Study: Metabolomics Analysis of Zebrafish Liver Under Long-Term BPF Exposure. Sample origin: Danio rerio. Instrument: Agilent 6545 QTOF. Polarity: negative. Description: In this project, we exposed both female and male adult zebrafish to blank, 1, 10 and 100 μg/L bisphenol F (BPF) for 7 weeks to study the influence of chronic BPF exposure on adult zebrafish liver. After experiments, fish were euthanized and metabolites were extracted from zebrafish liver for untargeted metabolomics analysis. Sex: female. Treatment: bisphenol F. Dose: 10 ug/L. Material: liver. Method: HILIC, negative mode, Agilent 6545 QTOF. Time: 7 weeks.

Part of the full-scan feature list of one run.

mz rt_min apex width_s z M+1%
286.1 6.63 6.2e2 9 - -
533.1 6.63 5.8e2 6 - -
221.1 6.63 5.7e2 21 - -
688.2 6.64 1.0e3 5 - -
324.1 6.66 6.0e2 5 - -
346.1 6.68 1.1e4 7 1 10
453.1 6.68 1.2e3 5 - -
173.0 6.68 7.6e2 10 - -
266.9 6.68 4.9e2 4 - -
189.0 6.69 6.3e2 5 - -
111.0 6.71 5.1e3 7 - -
79.0 6.71 2.7e3 8 - -
653.1 6.71 1.5e3 6 - -
418.1 6.71 1.4e3 6 - -
272.1 6.74 7.0e2 9 - -
152.5 6.74 6.0e2 8 - -
306.1 6.76 1.1e5 8 1 7
613.2 6.76 2.1e3 7 1 25
146.0 6.81 7.9e4 9 1 4
102.1 6.81 3.7e3 9 - -
128.0 6.81 1.9e3 10 - -
969.2 6.81 5.0e2 6 - -
293.1 6.83 8.9e2 10 - -
489.2 6.83 6.5e2 10 - -
809.2 6.83 6.3e2 8 - -
382.6 6.83 6.2e2 7 - -
766.1 6.83 5.0e2 8 - -
662.1 6.84 8.4e3 8 1 20
540.1 6.84 2.2e3 8 1 16
131.1 6.84 1.3e3 8 - -
488.2 6.88 3.7e3 10 - -
214.1 6.88 1.4e3 9 - -
225.1 6.89 1.0e3 8 - -
281.0 6.91 1.2e3 6 - -
83.0 6.93 4.5e2 8 - -
145.0 6.93 4.3e2 6 - -
174.0 6.94 3.1e3 6 - -
474.1 6.94 1.6e3 5 - -
279.1 6.94 5.6e2 4 - -
132.0 7.01 4.7e4 11 1 3
